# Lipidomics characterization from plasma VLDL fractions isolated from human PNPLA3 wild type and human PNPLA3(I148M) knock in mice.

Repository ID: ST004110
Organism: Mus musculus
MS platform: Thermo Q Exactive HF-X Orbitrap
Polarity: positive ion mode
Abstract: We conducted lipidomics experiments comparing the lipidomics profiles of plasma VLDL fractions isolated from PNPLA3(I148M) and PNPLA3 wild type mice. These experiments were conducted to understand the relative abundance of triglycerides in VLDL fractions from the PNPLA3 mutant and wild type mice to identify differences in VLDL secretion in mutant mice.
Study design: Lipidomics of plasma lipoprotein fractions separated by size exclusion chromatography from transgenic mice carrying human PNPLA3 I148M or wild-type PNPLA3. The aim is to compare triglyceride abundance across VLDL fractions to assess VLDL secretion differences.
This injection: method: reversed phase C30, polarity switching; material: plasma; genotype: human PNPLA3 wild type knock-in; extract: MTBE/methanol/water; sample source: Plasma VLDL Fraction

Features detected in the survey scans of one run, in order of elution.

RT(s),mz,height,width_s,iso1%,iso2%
50,290.0745,1.0e5,51,-,-
51,441.9996,1.1e5,40,-,-
55,398.9940,1.5e5,35,-,-
59,296.0454,2.2e5,10,-,-
60,313.9960,3.0e5,4,-,-
60,415.3030,1.9e5,8,-,-
60,272.9695,1.8e5,5,-,-
60,258.1488,1.6e5,5,-,-
60,385.2924,1.5e5,9,-,-
60,241.0833,1.5e5,8,-,-
60,319.1361,1.2e5,5,-,-
61,355.2815,4.4e5,12,20,-
61,283.1751,4.3e5,11,-,-
61,344.2277,4.3e5,8,16,-
61,208.1543,3.6e5,11,-,-
61,371.2767,3.5e5,11,-,-
61,244.1332,3.4e5,9,-,-
61,443.3342,3.2e5,9,27,-
61,388.2539,2.8e5,8,-,-
61,341.2660,2.6e5,11,-,-
61,399.3080,2.5e5,8,-,-
61,245.0996,2.4e5,8,-,-
61,425.2872,2.4e5,13,-,-
61,201.0733,2.4e5,9,-,-
61,275.1099,2.1e5,7,-,-
61,432.2803,1.7e5,17,-,-
61,305.1376,1.7e5,11,-,-
61,349.1833,1.7e5,7,-,-
61,457.2771,1.6e5,17,-,-
61,210.0795,1.6e5,7,-,-
61,487.3605,1.5e5,14,-,-
61,429.3187,1.5e5,11,-,-
61,457.3499,1.5e5,10,-,-
61,244.0344,1.4e5,5,-,-
61,413.3236,1.3e5,4,-,-
61,369.2975,1.3e5,13,-,-
61,412.2096,1.3e5,6,-,-
61,289.1254,1.2e5,5,-,-
61,247.1151,1.1e5,5,-,-
61,313.2348,1.1e5,7,-,-
61,311.2556,1.1e5,16,-,-
61,531.3868,1.0e5,11,-,-
62,226.9514,3.8e5,10,-,-
62,259.0940,2.3e5,22,-,-
62,231.0840,1.3e5,15,-,-
62,232.0614,1.0e5,4,-,-
63,216.9227,2.8e5,11,-,-
63,352.8972,1.0e5,6,-,-
64,209.1008,3.9e5,11,-,-
64,275.1462,3.8e5,9,-,-
64,200.0893,2.6e5,11,-,-
64,215.0889,2.5e5,7,-,-
64,296.1703,2.2e5,9,-,-
64,259.1152,2.1e5,7,-,-
64,293.0841,2.0e5,7,-,-
64,201.0926,1.9e5,8,-,-
64,270.1911,1.9e5,10,-,-
64,289.1619,1.7e5,14,-,-
64,226.1647,1.6e5,7,-,-
64,344.2096,1.5e5,7,-,-
64,284.1705,1.3e5,12,-,-
64,298.1861,1.3e5,11,-,-
64,349.1642,1.3e5,10,-,-
64,263.0736,1.3e5,5,-,-
64,254.1602,1.3e5,12,-,-
64,251.1115,1.1e5,15,-,-
64,319.1727,1.0e5,14,-,-
64,240.1147,1.0e5,7,-,-
64,213.1095,4.5e5,12,-,-
64,201.1096,3.7e5,10,-,-
64,240.1804,2.8e5,17,-,-
64,290.2112,2.8e5,11,-,-
64,245.1355,2.7e5,11,-,-
64,257.0995,2.4e5,7,-,-
64,323.0947,2.1e5,7,-,-
64,229.1046,1.9e5,12,-,-
64,284.2066,1.9e5,11,-,-
64,353.1051,1.8e5,6,-,-
64,273.1309,1.6e5,11,-,-
64,235.0941,1.5e5,10,-,-
64,383.1156,1.3e5,5,-,-
64,307.0997,1.3e5,5,-,-
64,277.0894,1.0e5,4,-,-
64,265.1044,1.0e5,11,-,-
65,241.1045,1.6e5,6,-,-
65,216.0667,1.6e5,8,-,-
65,244.1542,1.3e5,15,-,-
65,341.1362,1.2e5,10,-,-
65,267.1200,1.1e5,12,-,-
65,254.0939,1.1e5,12,-,-
65,353.1554,1.0e5,9,-,-
65,303.1785,1.0e5,12,-,-
66,259.1514,3.0e5,10,-,-
66,284.1488,2.3e5,8,-,-
66,251.1251,2.1e5,15,-,-
66,287.1463,2.1e5,12,-,-
66,255.1202,1.7e5,11,-,-
66,238.1650,1.4e5,13,-,-
66,339.1777,1.2e5,34,-,-
66,225.1099,1.2e5,7,-,-
66,291.1209,1.0e5,9,-,-
66,224.1495,1.0e5,10,-,-
67,285.1307,4.1e5,16,-,-
67,265.1407,2.5e5,10,-,-
67,325.1619,2.0e5,12,-,-
67,271.1150,1.6e5,11,-,-
67,222.1470,1.5e5,12,-,-
67,307.1513,1.5e5,12,-,-
67,323.1461,1.4e5,14,-,-
67,272.1551,1.3e5,17,-,-
67,239.0889,1.3e5,6,-,-
67,293.1363,1.3e5,20,-,-
68,252.1885,2.5e5,10,-,-
68,301.1619,2.4e5,12,-,-
68,329.1932,2.2e5,13,-,-
68,238.2012,2.0e5,12,-,-
68,246.1852,2.0e5,12,-,-
68,329.1569,1.9e5,11,-,-
68,258.1698,1.8e5,12,-,-
68,250.1651,1.7e5,12,-,-
68,216.1594,1.7e5,12,-,-
68,225.1889,1.6e5,10,-,-
68,327.1412,1.5e5,7,-,-
68,242.1750,1.3e5,13,-,-
68,374.3029,1.2e5,22,-,-
68,339.1400,1.2e5,10,-,-
68,345.1882,1.1e5,14,-,-
68,211.0965,1.0e5,15,-,-
68,208.1694,1.0e5,17,-,-
69,210.1699,3.4e5,12,-,-
69,268.2117,2.4e5,11,-,-
69,225.1485,2.4e5,11,-,-
69,313.1618,1.9e5,12,-,-
69,212.1644,1.8e5,11,-,-
69,280.1763,1.8e5,14,-,-
69,228.1593,1.4e5,9,-,-
69,260.1855,1.3e5,16,-,-
69,253.1275,1.2e5,12,-,-
69,363.2853,1.2e5,8,-,-
69,317.1732,1.1e5,9,-,-
69,277.1045,1.1e5,11,-,-
70,269.1358,4.1e5,11,-,-
70,230.1751,3.4e5,12,-,-
70,309.1667,3.1e5,12,-,-
70,266.1726,2.6e5,11,-,-
70,308.2065,2.0e5,12,-,-
70,297.1308,1.3e5,12,-,-
70,241.1428,1.2e5,13,-,-
70,351.1776,1.1e5,12,-,-
70,279.1806,1.0e5,15,-,-
71,326.2535,3.0e5,10,-,-
71,266.1962,2.4e5,12,-,-
71,340.1362,2.2e5,9,-,-
71,283.1516,2.1e5,12,-,-
71,251.1641,2.1e5,12,-,-
71,311.1462,1.7e5,12,-,-
71,350.1811,1.7e5,10,-,-
71,292.1757,1.7e5,12,-,-
71,316.1812,1.5e5,7,-,-
71,282.2273,1.4e5,11,-,-
71,296.2067,1.3e5,10,-,-
71,274.1798,1.3e5,11,-,-
71,290.1961,1.2e5,14,-,-
71,286.2010,1.2e5,12,-,-
71,389.2508,1.1e5,9,-,-
71,291.1567,1.1e5,16,-,-
71,575.2308,1.0e5,5,-,-
72,216.1958,4.0e5,11,-,-
72,281.1736,3.1e5,11,-,-
72,257.1720,2.2e5,13,-,-
72,227.1642,1.8e5,12,-,-
72,384.2957,1.8e5,12,-,-
72,337.1974,1.8e5,12,-,-
72,321.1660,1.8e5,12,-,-
72,286.2374,1.7e5,12,-,-
72,240.0688,1.6e5,10,-,-
72,336.2016,1.6e5,11,-,-
72,210.1277,1.5e5,7,-,-
72,246.1699,1.4e5,12,-,-
72,466.1753,1.4e5,9,-,-
72,338.2170,1.3e5,15,-,-
72,235.1649,1.3e5,12,-,-
72,249.1465,1.2e5,18,-,-
72,234.1487,1.2e5,12,-,-
72,260.1491,1.1e5,20,-,-
72,448.3376,1.1e5,28,-,-
72,385.1830,1.0e5,12,-,-
72,258.1851,1.0e5,6,-,-
72,321.2045,1.0e5,21,-,-
72,367.2688,1.0e5,5,-,-
72,264.1804,4.1e5,11,-,-
72,252.2168,3.6e5,12,-,-
72,267.1569,2.9e5,12,-,-
72,243.1564,2.5e5,12,-,-
72,236.1626,2.3e5,10,-,-
72,324.2378,2.2e5,12,-,-
72,234.1851,2.2e5,14,-,-
72,373.2199,2.1e5,10,-,-
72,302.1959,1.9e5,14,-,-
72,318.1907,1.8e5,12,-,-
72,256.1541,1.8e5,12,-,-
72,297.1672,1.6e5,16,-,-
72,442.3371,1.6e5,7,-,-
72,221.1750,1.6e5,11,-,-
72,220.1696,1.6e5,12,-,-
72,228.1383,1.6e5,11,-,-
72,302.2110,1.6e5,8,-,-
72,299.1463,1.4e5,12,-,-
72,213.1483,1.4e5,10,-,-
72,204.1747,1.4e5,18,-,-
72,249.1698,1.3e5,12,-,-
72,284.1854,1.3e5,16,-,-
72,239.1639,1.3e5,12,-,-
72,378.2122,1.2e5,13,-,-
72,262.1800,1.1e5,17,-,-
72,213.0757,1.1e5,4,-,-
72,330.2271,1.0e5,9,-,-
72,221.1538,1.0e5,6,-,-
73,214.1801,4.3e5,11,-,-
73,280.2119,3.0e5,12,-,-
73,368.2640,2.9e5,10,-,-
73,278.1535,2.9e5,11,-,-
73,285.1669,2.9e5,16,-,-
73,279.2171,2.8e5,12,-,-
73,229.1991,2.2e5,12,-,-
73,296.2430,2.0e5,10,-,-
73,265.2010,2.0e5,12,-,-
73,309.1306,1.8e5,12,-,-
73,206.1176,1.8e5,12,-,-
73,223.1693,1.7e5,13,-,-
73,287.1824,1.6e5,11,-,-
73,293.1724,1.6e5,17,-,-
73,206.1539,1.6e5,19,-,-
73,293.1086,1.6e5,7,-,-
73,279.1573,1.6e5,18,-,-
73,272.2219,1.4e5,20,-,-
73,327.1780,1.4e5,21,-,-
73,292.2117,1.3e5,9,-,-
73,267.1944,1.2e5,22,-,-
73,314.1807,1.2e5,12,-,-
73,283.1887,1.2e5,15,-,-
73,280.1685,1.2e5,4,-,-
73,353.1935,1.2e5,15,-,-
73,274.2162,1.2e5,6,-,-
73,325.1987,1.1e5,39,-,-
73,263.1622,1.1e5,12,-,-
73,241.1794,1.1e5,15,-,-
74,256.0458,2.2e5,8,-,-
74,269.1723,1.8e5,28,-,-
74,288.1954,1.7e5,12,-,-
74,258.2063,1.5e5,17,-,-
74,228.2321,1.4e5,16,-,-
74,566.9104,1.4e5,7,-,-
74,288.2170,1.3e5,17,-,-
74,369.1883,1.2e5,12,-,-
74,218.1903,1.1e5,22,-,-
74,221.1490,1.1e5,10,-,-
74,343.0204,1.0e5,8,-,-
74,253.1788,1.0e5,13,-,-
74,300.2167,1.0e5,17,-,-
75,255.1950,1.3e5,16,-,-
76,235.1903,1.7e5,10,-,-
76,272.1853,1.7e5,17,-,-
76,304.1752,1.6e5,11,-,-
76,361.9498,1.2e5,6,-,-
77,244.2268,1.6e5,17,-,-
77,395.2432,1.4e5,10,-,-
77,302.2328,1.3e5,28,-,-
77,211.1092,1.1e5,6,-,-
77,307.1883,1.0e5,26,-,-
77,426.3060,1.0e5,10,-,-
78,340.2113,2.0e5,12,-,-
78,312.1797,1.7e5,13,-,-
78,211.1691,1.2e5,14,-,-
79,436.3168,2.7e5,10,-,-
79,310.2351,2.1e5,11,-,-
79,421.3172,1.5e5,9,-,-
79,237.1847,1.4e5,22,-,-
79,354.2847,1.0e5,12,-,-
80,277.1427,4.0e5,11,-,-
80,376.2590,3.9e5,10,27,-
80,295.1528,3.1e5,12,-,-
80,306.2901,1.6e5,12,-,-
80,294.2274,4.5e5,12,-,-
80,338.2534,4.2e5,10,14,-
80,313.1983,2.0e5,14,-,-
80,343.2091,1.7e5,13,-,-
80,229.0681,1.5e5,7,-,-
80,242.2113,1.3e5,15,-,-
80,310.2583,1.1e5,7,-,-
81,277.2009,2.0e5,9,-,-
81,321.2269,1.3e5,8,-,-
81,256.1689,1.0e5,7,-,-
82,327.0078,2.3e5,13,-,-
82,271.0026,1.6e5,7,-,-
82,308.2429,1.5e5,15,-,-
82,322.2587,1.2e5,10,-,-
83,266.2324,4.5e5,8,-,-
84,236.1435,2.3e5,5,-,-
84,316.2269,1.5e5,6,-,-
84,329.0051,1.3e5,16,-,-
84,294.2638,1.2e5,8,-,-
85,311.1834,1.4e5,23,-,-
87,353.0783,1.8e5,11,-,-
87,387.1925,1.0e5,9,-,-
88,260.2009,2.4e5,6,-,-
88,303.1937,1.4e5,11,-,-
88,343.2950,1.3e5,10,-,-
88,201.0083,1.5e5,4,-,-
88,249.1303,1.2e5,7,-,-
89,263.2004,3.0e5,9,-,-
89,298.2374,2.6e5,10,-,-
89,307.2477,2.4e5,9,-,-
89,324.2743,2.2e5,8,-,-
89,217.1623,1.0e5,7,-,-
90,243.0838,1.9e5,8,-,-
90,281.2105,1.1e5,11,-,-
91,242.2841,1.4e5,9,-,-
93,271.1690,2.2e5,21,-,-
94,258.1854,2.0e5,6,-,-
94,209.1899,1.4e5,8,-,-
94,250.2164,1.2e5,8,-,-
95,337.2346,1.6e5,13,-,-
96,332.2792,1.1e5,12,-,-
97,258.2215,3.5e5,8,28,-
97,358.9796,1.3e5,10,-,-
98,289.2370,3.3e5,7,-,-
98,329.2084,2.2e5,10,-,-
98,268.1906,1.9e5,8,-,-
99,263.1461,1.5e5,8,-,-
99,304.1904,1.2e5,6,-,-
100,307.2264,1.6e5,11,-,-
100,257.0993,1.4e5,10,-,-
100,324.2530,1.4e5,10,-,-
101,289.2159,1.5e5,15,-,-
102,287.2002,1.2e5,16,-,-
102,321.2412,1.2e5,19,-,-
103,233.1103,1.3e5,6,-,-
105,248.2371,1.1e5,9,-,-
106,479.2614,4.1e5,12,24,-
106,474.3063,3.1e5,11,21,-
106,602.4477,1.6e5,12,-,-
106,471.3724,1.0e5,9,-,-
107,387.1909,1.5e5,9,-,-
107,258.1487,1.1e5,6,-,-
107,440.3582,1.0e5,15,-,-
107,514.3953,3.6e5,10,29,-
107,381.1096,3.1e5,10,24,-
107,558.4218,2.8e5,11,39,-
107,416.2059,1.3e5,8,-,-
107,402.2271,1.2e5,7,-,-
108,470.3687,3.8e5,10,-,-
108,260.2009,2.0e5,8,-,-
108,311.1829,1.5e5,15,-,-
109,426.3424,3.9e5,10,26,-
109,310.1797,3.9e5,10,-,-
109,417.4048,1.3e5,12,-,-
111,331.2247,1.5e5,11,-,-
111,330.1800,1.4e5,8,-,-
112,382.3163,3.6e5,11,23,-
112,326.2687,2.5e5,11,-,-
112,211.1098,2.2e5,9,-,-
112,273.2211,1.4e5,10,-,-
112,338.2899,1.4e5,12,-,-
112,321.2636,1.2e5,12,-,-
112,289.1536,1.1e5,9,-,-
112,365.2897,9.9e4,10,-,-
113,309.2421,2.8e5,11,26,-
113,311.2091,2.3e5,9,-,-
113,313.1432,2.0e5,9,-,-
113,354.3001,1.7e5,11,-,-
114,355.2352,2.6e5,9,-,-
115,278.1900,1.1e5,15,-,-
116,269.2473,1.1e5,11,-,-
117,398.9941,1.4e5,139,-,-
117,271.1151,1.0e5,12,-,-
117,316.3209,1.6e5,22,-,-
118,383.2038,2.4e5,9,-,-
118,298.2739,1.4e5,42,-,-
118,456.4240,1.4e5,15,-,-
118,421.2327,1.1e5,9,-,-
119,324.2166,3.9e5,10,22,-
119,209.0809,1.7e5,10,-,-
120,342.1673,2.1e5,8,-,-
121,205.0860,1.7e5,8,-,-
121,664.4632,1.7e5,12,-,-
122,475.4469,2.7e5,10,35,-
122,265.1432,1.8e5,10,-,-
123,620.4371,1.8e5,12,39,-
124,576.4111,2.7e5,11,29,-
125,616.4631,1.6e5,12,-,-
125,246.2217,1.4e5,9,-,-
125,228.2686,1.1e5,23,-,-
125,532.3847,2.5e5,11,34,-
126,488.3582,2.4e5,11,36,-
126,242.2841,1.4e5,12,-,-
126,273.1847,1.3e5,12,-,-
127,572.4372,2.2e5,11,35,-
128,528.4108,2.3e5,12,-,-
129,444.3318,2.0e5,10,26,-
